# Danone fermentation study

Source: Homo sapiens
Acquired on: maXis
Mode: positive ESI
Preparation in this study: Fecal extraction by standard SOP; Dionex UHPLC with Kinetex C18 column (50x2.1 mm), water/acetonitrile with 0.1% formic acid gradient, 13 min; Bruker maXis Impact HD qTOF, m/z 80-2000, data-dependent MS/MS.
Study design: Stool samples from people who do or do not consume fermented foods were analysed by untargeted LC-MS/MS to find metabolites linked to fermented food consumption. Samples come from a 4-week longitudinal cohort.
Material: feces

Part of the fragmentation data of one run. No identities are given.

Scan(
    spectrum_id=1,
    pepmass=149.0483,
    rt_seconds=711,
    data=[(77.0427, 8), (80.0594, 6), (95.0526, 11), (105.0334, 100), (120.9849, 7), (122.0175, 4), (127.9908, 6), (130.0859, 9), (132.0774, 5), (135.1063, 15), (136.0995, 4)]
)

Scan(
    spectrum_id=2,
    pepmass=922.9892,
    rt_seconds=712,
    data=[(229.9217, 13), (232.9209, 6), (245.9418, 8), (246.9165, 9), (247.9328, 18), (250.9129, 15), (259.9301, 8), (265.9419, 6), (289.9497, 6), (299.9303, 11), (319.9318, 11), (321.9278, 13), (433.9469, 14), (453.9555, 17), (545.9524, 9), (565.9616, 32), (566.9423, 9), (675.9847, 14), (677.9804, 52), (678.9667, 11), (789.9891, 100), (790.9888, 19)]
)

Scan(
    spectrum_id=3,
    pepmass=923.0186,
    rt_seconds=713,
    data=[(175.9874, 8), (229.9176, 6), (247.9325, 34), (256.9676, 8), (319.9385, 12), (321.9301, 21), (342.9369, 6), (348.9739, 6), (431.9510, 6), (433.9492, 6), (453.9488, 5), (543.9734, 10), (545.9559, 11), (563.9641, 5), (565.9676, 14), (566.9557, 6), (655.9694, 8), (675.9777, 6), (677.9769, 36), (789.9932, 63), (790.9870, 7), (923.0186, 100)]
)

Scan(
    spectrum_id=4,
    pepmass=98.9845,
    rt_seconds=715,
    data=[(86.9828, 8), (87.0039, 10), (88.0037, 9), (90.9468, 9), (96.0114, 12), (97.0047, 9), (98.9842, 100)]
)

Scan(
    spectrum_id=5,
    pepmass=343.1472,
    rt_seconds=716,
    data=[(77.0395, 4), (93.0683, 5), (95.0262, 7), (105.0353, 47), (106.0360, 7), (133.0650, 4), (145.1009, 5), (147.1169, 4), (149.0608, 6), (163.0769, 100), (164.0782, 14), (233.0459, 5), (246.8606, 5), (254.8703, 5), (285.8527, 5), (299.0072, 4), (300.8809, 6), (302.0647, 6), (311.9109, 7), (313.0585, 5), (318.9125, 4), (319.0014, 11)]
)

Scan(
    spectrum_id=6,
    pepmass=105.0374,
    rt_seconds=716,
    data=[(77.0373, 63), (81.0310, 24), (95.0494, 100)]
)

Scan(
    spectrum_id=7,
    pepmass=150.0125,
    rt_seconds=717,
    data=[(77.0387, 7), (90.0600, 5), (95.0213, 6), (95.1242, 7), (99.0013, 8), (105.0348, 100), (107.0009, 9), (126.9736, 8), (131.9995, 6), (135.1036, 41), (144.9838, 8), (150.0132, 16)]
)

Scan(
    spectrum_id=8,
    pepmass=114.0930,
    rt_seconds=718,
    data=[(90.9488, 100), (91.9472, 16), (97.0626, 16), (100.9432, 63), (103.9549, 12), (108.9584, 33), (114.0901, 62)]
)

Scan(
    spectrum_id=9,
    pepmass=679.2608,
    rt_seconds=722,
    data=[(149.0628, 5), (163.0725, 4), (164.0734, 4), (244.1040, 4), (278.1938, 6), (305.8594, 4), (337.1033, 37), (337.1848, 5), (338.1097, 7), (365.1368, 100), (366.0880, 3), (366.1427, 14), (369.8041, 3), (405.0078, 3), (468.9896, 4), (506.8421, 5), (532.0709, 5), (583.5998, 3), (588.3846, 4), (602.8138, 7), (606.9495, 4), (620.6968, 4)]
)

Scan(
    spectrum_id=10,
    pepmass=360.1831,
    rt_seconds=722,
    data=[(105.0344, 14), (163.0766, 100), (164.0757, 3), (168.9988, 4), (198.8874, 4), (215.0204, 3), (233.0809, 5), (239.0642, 5), (246.9582, 4), (259.0033, 2), (269.0163, 3), (285.8923, 3), (295.0206, 3), (302.8901, 2), (313.0785, 10), (334.9310, 2), (337.8773, 3), (338.9480, 5), (344.8680, 4), (353.8325, 5), (358.0300, 4)]
)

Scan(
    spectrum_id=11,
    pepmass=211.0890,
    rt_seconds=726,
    data=[(87.0455, 3), (99.0447, 3), (105.0328, 22), (106.0351, 3), (141.0965, 3), (148.1504, 3), (149.0595, 100), (150.0642, 11), (192.9078, 4), (193.9256, 3), (195.9716, 3), (204.9811, 4)]
)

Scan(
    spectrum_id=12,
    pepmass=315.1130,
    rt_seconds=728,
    data=[(105.0335, 10), (106.0387, 1), (146.9162, 1), (149.0596, 100), (150.0617, 11), (151.0609, 1)]
)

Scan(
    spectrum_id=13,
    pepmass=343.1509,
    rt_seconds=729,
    data=[(105.0342, 31), (117.9767, 3), (149.0581, 3), (163.0439, 6), (163.0750, 100), (164.0819, 13), (165.0780, 4), (179.0069, 3), (194.9777, 3), (230.0013, 4), (233.0009, 6), (242.9726, 3), (267.9272, 5), (269.0194, 3), (286.3592, 3), (299.0804, 3), (300.0248, 3), (300.8899, 7), (317.3652, 4), (327.1713, 4), (340.8692, 3), (341.2622, 3)]
)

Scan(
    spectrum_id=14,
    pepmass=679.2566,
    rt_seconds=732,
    data=[(106.0392, 3), (283.0255, 4), (337.1043, 71), (338.1110, 25), (364.9541, 7), (365.1375, 100), (366.0991, 4), (366.1350, 29), (406.7309, 4), (407.7510, 6), (415.2664, 4), (467.0099, 4), (509.6757, 4), (512.9411, 3), (563.8204, 4), (577.0458, 4), (594.2049, 4), (642.8217, 4), (651.4179, 4), (652.7474, 4), (655.8998, 4), (675.9177, 9)]
)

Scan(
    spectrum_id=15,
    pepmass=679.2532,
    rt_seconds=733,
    data=[(142.9822, 5), (261.1094, 5), (285.0232, 4), (294.9227, 7), (337.1003, 67), (338.0971, 8), (365.1333, 100), (366.1353, 23), (367.0968, 5), (367.1455, 4), (388.9883, 6), (420.7849, 4), (461.0251, 5), (475.8488, 6), (492.7252, 6), (501.7137, 6), (517.9022, 4), (550.8547, 5), (610.7910, 5), (624.7579, 9), (630.8677, 4), (641.8571, 6)]
)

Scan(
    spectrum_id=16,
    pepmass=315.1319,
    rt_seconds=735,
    data=[(105.0326, 12), (136.9901, 2), (149.0594, 100), (150.0637, 11), (283.0125, 1)]
)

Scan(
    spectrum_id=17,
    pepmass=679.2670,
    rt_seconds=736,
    data=[(149.0461, 4), (163.0777, 5), (243.0985, 6), (337.1017, 48), (337.8664, 6), (338.1114, 10), (339.1164, 6), (365.1370, 100), (366.1407, 32), (367.1419, 6), (418.7787, 5), (454.2580, 5), (467.0122, 6), (479.0800, 5), (479.4750, 4), (489.4836, 4), (504.5857, 6), (520.7387, 5), (526.9887, 4), (545.9066, 5), (576.7658, 4), (654.6306, 4)]
)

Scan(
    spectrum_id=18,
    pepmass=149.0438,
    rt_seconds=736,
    data=[(105.0334, 100), (121.9644, 6), (122.0251, 15), (126.9695, 6), (130.0082, 5), (132.0070, 19), (135.1070, 10), (146.0960, 6), (146.9863, 7)]
)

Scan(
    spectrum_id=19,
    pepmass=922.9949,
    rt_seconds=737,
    data=[(212.9118, 17), (229.9197, 13), (245.9425, 12), (247.9323, 18), (248.9139, 17), (249.9014, 8), (250.9102, 9), (299.9295, 8), (319.9391, 11), (321.9274, 32), (341.9345, 14), (433.9314, 8), (451.9526, 10), (453.9507, 13), (545.9526, 11), (563.9625, 10), (565.9647, 30), (675.9823, 13), (677.9726, 58), (678.9783, 10), (769.9896, 8), (789.9892, 100)]
)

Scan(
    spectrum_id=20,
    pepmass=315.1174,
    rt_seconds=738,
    data=[(105.0337, 12), (131.0019, 1), (149.0586, 100), (150.0637, 13), (257.8853, 1), (273.0359, 1)]
)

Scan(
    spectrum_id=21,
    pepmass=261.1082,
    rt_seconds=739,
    data=[(99.0428, 6), (107.0459, 4), (129.0548, 4), (129.9914, 4), (136.9280, 9), (143.1077, 5), (165.0299, 6), (167.9891, 4), (198.0209, 4), (203.0049, 5), (249.0526, 5), (256.9563, 5), (261.1096, 100)]
)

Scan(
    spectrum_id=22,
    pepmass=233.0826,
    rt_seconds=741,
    data=[(105.0380, 40), (191.0629, 19), (199.1212, 32), (211.0827, 36), (214.9848, 26), (215.0228, 100), (215.0909, 22), (225.0431, 22)]
)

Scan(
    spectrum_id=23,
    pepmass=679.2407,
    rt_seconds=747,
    data=[(105.0405, 5), (163.0712, 4), (260.9889, 3), (265.0170, 5), (273.0720, 3), (334.9131, 3), (337.1064, 45), (337.1985, 3), (338.1035, 19), (365.1353, 100), (366.1389, 18), (367.1521, 5), (369.9939, 3), (384.1457, 4), (448.8356, 3), (464.7394, 3), (484.8344, 4), (528.3842, 3), (528.8453, 4), (578.6675, 4), (582.9576, 3), (606.7211, 3)]
)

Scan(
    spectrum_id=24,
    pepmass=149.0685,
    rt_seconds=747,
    data=[(77.0409, 11), (80.9925, 11), (95.0514, 12), (105.0323, 100), (135.1028, 31)]
)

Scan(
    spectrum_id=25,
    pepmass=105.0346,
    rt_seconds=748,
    data=[(77.0385, 23), (95.0481, 6), (105.0331, 100)]
)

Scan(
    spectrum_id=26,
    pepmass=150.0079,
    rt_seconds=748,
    data=[(105.0347, 100), (128.0174, 11), (131.9264, 8), (132.0027, 9), (135.1026, 43), (145.9863, 8), (150.0110, 17)]
)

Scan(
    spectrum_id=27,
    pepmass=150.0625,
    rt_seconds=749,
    data=[(77.0424, 16), (88.0136, 8), (95.0495, 12), (105.0336, 78), (105.9526, 8), (113.9387, 11), (122.0201, 15), (122.0895, 8), (132.0055, 9), (134.0978, 10), (135.1036, 31), (150.0620, 100)]
)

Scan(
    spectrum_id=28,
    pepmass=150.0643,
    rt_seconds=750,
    data=[(90.9021, 13), (95.0509, 10), (104.0105, 25), (105.0339, 81), (106.0358, 16), (121.9670, 11), (132.0033, 11), (134.0947, 19), (135.1048, 24), (147.0110, 9), (150.0633, 100)]
)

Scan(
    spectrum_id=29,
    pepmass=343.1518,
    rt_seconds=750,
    data=[(105.0340, 31), (141.0862, 4), (149.0593, 8), (163.0467, 4), (163.0759, 100), (164.0811, 17), (215.0214, 5), (221.0008, 4), (229.8577, 3), (229.9949, 4), (236.0439, 3), (237.0102, 2), (252.8748, 2), (253.0391, 3), (272.8767, 3), (277.8699, 3), (284.0313, 3), (311.2260, 3), (314.8937, 3), (321.0177, 3)]
)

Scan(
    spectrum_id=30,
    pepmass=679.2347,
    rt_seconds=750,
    data=[(115.0416, 3), (149.0624, 4), (183.0985, 3), (232.1329, 5), (283.0354, 3), (299.1134, 3), (337.1011, 62), (338.1101, 17), (345.7744, 4), (365.0941, 8), (365.1368, 100), (366.1416, 41), (459.7995, 3), (461.5313, 3), (467.9067, 3), (505.4646, 3), (535.8620, 3), (590.7209, 6), (604.8915, 3), (609.7843, 3), (612.5541, 4), (643.9800, 3)]
)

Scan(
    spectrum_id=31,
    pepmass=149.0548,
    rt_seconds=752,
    data=[(89.0590, 7), (95.0473, 6), (105.0328, 100), (114.8395, 9), (122.0228, 6), (132.0068, 5), (135.1059, 13), (136.9855, 8)]
)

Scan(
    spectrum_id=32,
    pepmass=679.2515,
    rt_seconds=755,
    data=[(164.0718, 3), (233.0873, 3), (234.9923, 3), (273.1210, 3), (337.1039, 60), (338.1110, 5), (343.1443, 6), (352.2498, 3), (358.9037, 3), (364.9215, 3), (365.1351, 100), (366.0417, 4), (366.1010, 5), (366.1418, 19), (367.0901, 5), (394.9807, 4), (527.1559, 3), (569.7916, 3), (605.4251, 4), (644.5516, 3), (649.6292, 3), (660.8946, 4)]
)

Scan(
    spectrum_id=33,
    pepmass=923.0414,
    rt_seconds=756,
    data=[(229.9201, 11), (245.9346, 13), (247.9326, 35), (248.9210, 11), (250.9110, 20), (256.9657, 8), (321.9269, 26), (340.9268, 8), (431.9551, 10), (433.9402, 17), (451.9525, 9), (543.9594, 15), (545.9717, 11), (565.9589, 27), (657.9688, 17), (675.9844, 19), (677.9801, 80), (678.9874, 15), (769.9940, 9), (789.8676, 9), (789.9916, 100), (790.9914, 13)]
)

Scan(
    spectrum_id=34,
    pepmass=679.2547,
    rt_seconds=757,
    data=[(270.0181, 5), (282.9260, 3), (318.9565, 3), (324.8531, 3), (337.0558, 3), (337.1000, 42), (338.1055, 15), (365.0159, 5), (365.1356, 100), (366.1393, 14), (399.0860, 4), (399.8473, 3), (427.1195, 3), (456.9025, 5), (458.8429, 3), (548.8878, 3), (558.7054, 3), (566.5655, 6), (586.7414, 5), (606.4937, 3), (610.2130, 3), (636.8246, 3)]
)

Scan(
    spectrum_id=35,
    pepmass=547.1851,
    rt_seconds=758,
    data=[(149.0555, 2), (233.0778, 17), (278.8805, 2), (281.8875, 2), (296.9926, 2), (297.8131, 2), (334.8145, 2), (337.0632, 3), (337.1049, 100), (338.1064, 26), (339.8690, 2), (358.2306, 2), (429.9784, 2), (443.8251, 2), (476.8059, 3), (483.9580, 2), (513.0515, 3), (526.0405, 2), (526.5000, 2), (526.9931, 3), (528.3743, 2), (538.5050, 3)]
)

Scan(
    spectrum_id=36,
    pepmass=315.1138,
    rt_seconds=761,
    data=[(105.0334, 10), (149.0199, 2), (149.0591, 100), (150.0623, 13), (312.0021, 1)]
)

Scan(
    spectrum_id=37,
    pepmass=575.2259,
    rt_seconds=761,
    data=[(97.0289, 5), (149.0580, 6), (203.9761, 5), (233.0909, 9), (261.0063, 4), (261.1082, 29), (262.1102, 5), (269.7823, 7), (337.1026, 100), (339.1226, 7), (362.9914, 5), (365.0797, 4), (365.1391, 60), (366.1393, 13), (415.3795, 6), (417.0843, 4), (454.9333, 4), (466.8032, 4), (480.9905, 5), (535.5166, 5), (546.6658, 4), (552.8400, 6)]
)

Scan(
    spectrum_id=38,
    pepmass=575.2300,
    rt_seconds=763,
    data=[(151.9783, 9), (219.0497, 7), (233.0545, 15), (247.0788, 7), (261.1078, 27), (262.1128, 12), (337.1024, 100), (338.0946, 11), (339.1009, 9), (365.1359, 87), (366.1358, 26), (379.0243, 7), (393.2826, 9), (434.4489, 12), (474.0949, 10), (508.9048, 9), (515.3632, 7), (529.9810, 8), (531.0023, 8), (537.9863, 10), (539.3682, 8), (550.0534, 8)]
)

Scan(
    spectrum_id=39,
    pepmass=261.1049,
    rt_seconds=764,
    data=[(105.0337, 5), (127.0422, 5), (151.0293, 5), (154.9879, 6), (184.0722, 5), (215.0186, 5), (221.9049, 4), (230.8477, 8), (238.9213, 9), (243.0057, 5), (259.0980, 6), (261.1069, 100)]
)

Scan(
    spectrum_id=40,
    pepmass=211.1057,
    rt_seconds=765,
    data=[(89.0627, 4), (105.0327, 49), (140.1264, 3), (149.0184, 5), (149.0608, 100), (150.0634, 11), (156.1152, 4), (158.9656, 3), (164.1039, 4), (166.9562, 3), (172.9529, 3), (186.9688, 3), (187.9777, 4), (190.9960, 4), (204.9792, 3)]
)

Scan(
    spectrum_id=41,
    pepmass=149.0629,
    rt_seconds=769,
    data=[(105.0339, 14), (122.0406, 2), (135.1060, 1), (149.0595, 100)]
)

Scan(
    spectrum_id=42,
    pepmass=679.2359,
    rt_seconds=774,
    data=[(167.9078, 5), (243.1056, 5), (269.1059, 5), (317.0282, 4), (337.1042, 62), (338.1045, 24), (340.8605, 3), (341.3312, 4), (365.0660, 4), (365.1355, 100), (366.1355, 17), (367.1412, 3), (393.3832, 4), (444.7295, 4), (483.8766, 4), (534.4488, 7), (535.8585, 3), (558.7906, 3), (606.6850, 4), (619.0994, 7), (622.9518, 4), (634.7676, 3)]
)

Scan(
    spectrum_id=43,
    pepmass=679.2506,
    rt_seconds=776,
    data=[(191.8244, 3), (207.0604, 4), (335.7659, 4), (337.1033, 62), (338.0966, 15), (356.7649, 4), (363.8513, 4), (364.1617, 5), (365.1336, 100), (366.1418, 16), (389.0217, 3), (494.0040, 3), (519.5071, 3), (567.8394, 4), (569.0848, 5), (581.7661, 4), (583.6552, 3), (603.6658, 3), (632.8741, 5), (643.8420, 3), (656.2789, 4), (669.5168, 5)]
)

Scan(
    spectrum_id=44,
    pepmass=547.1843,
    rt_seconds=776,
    data=[(115.9574, 2), (233.0785, 13), (234.0802, 5), (337.1046, 100), (337.2834, 2), (337.9706, 2), (338.0779, 2), (338.1075, 17), (339.1088, 4), (340.1143, 2), (366.1389, 2), (367.3812, 3), (389.1167, 2), (403.7650, 1), (416.1439, 2), (419.9844, 2), (458.7490, 2), (460.8714, 3), (469.9731, 1), (526.9717, 2), (527.0052, 3), (528.0934, 2)]
)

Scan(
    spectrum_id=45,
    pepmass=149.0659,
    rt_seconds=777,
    data=[(78.0395, 5), (105.0320, 100), (125.0380, 11), (134.0597, 6), (134.0941, 6), (135.1061, 22), (142.0005, 6)]
)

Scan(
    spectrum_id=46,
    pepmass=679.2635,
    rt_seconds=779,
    data=[(245.8894, 4), (293.8699, 4), (295.8031, 4), (319.3073, 5), (335.3971, 3), (337.0484, 3), (337.1076, 70), (338.1091, 8), (350.9777, 4), (365.1360, 100), (366.1355, 19), (367.1317, 7), (417.2498, 4), (430.8671, 4), (442.7106, 3), (467.0293, 4), (469.8576, 4), (488.9884, 3), (508.7909, 4), (510.0052, 3), (562.5923, 4), (591.9323, 4)]
)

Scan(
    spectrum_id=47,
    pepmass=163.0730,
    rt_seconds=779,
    data=[(84.9639, 6), (98.9885, 6), (99.9757, 10), (105.0289, 18), (117.9790, 8), (118.9742, 10), (126.9768, 14), (131.0522, 11), (163.0748, 100)]
)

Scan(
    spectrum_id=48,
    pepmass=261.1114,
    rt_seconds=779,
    data=[(151.1103, 4), (164.1202, 7), (201.0098, 5), (208.9976, 7), (214.9276, 4), (218.9514, 5), (224.9535, 7), (227.7578, 4), (233.0916, 6), (261.1094, 100)]
)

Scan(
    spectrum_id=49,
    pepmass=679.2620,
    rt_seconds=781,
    data=[(243.0999, 7), (252.8511, 7), (300.8758, 6), (337.0577, 6), (337.1060, 100), (338.1118, 20), (364.9213, 10), (365.1366, 84), (366.1448, 50), (367.1410, 9), (411.8739, 9), (453.0825, 9), (482.8338, 8), (490.9243, 6), (507.9948, 6), (532.6581, 9), (535.8110, 8), (558.2634, 6), (566.8128, 6), (586.9783, 7), (587.5043, 8), (607.0062, 6)]
)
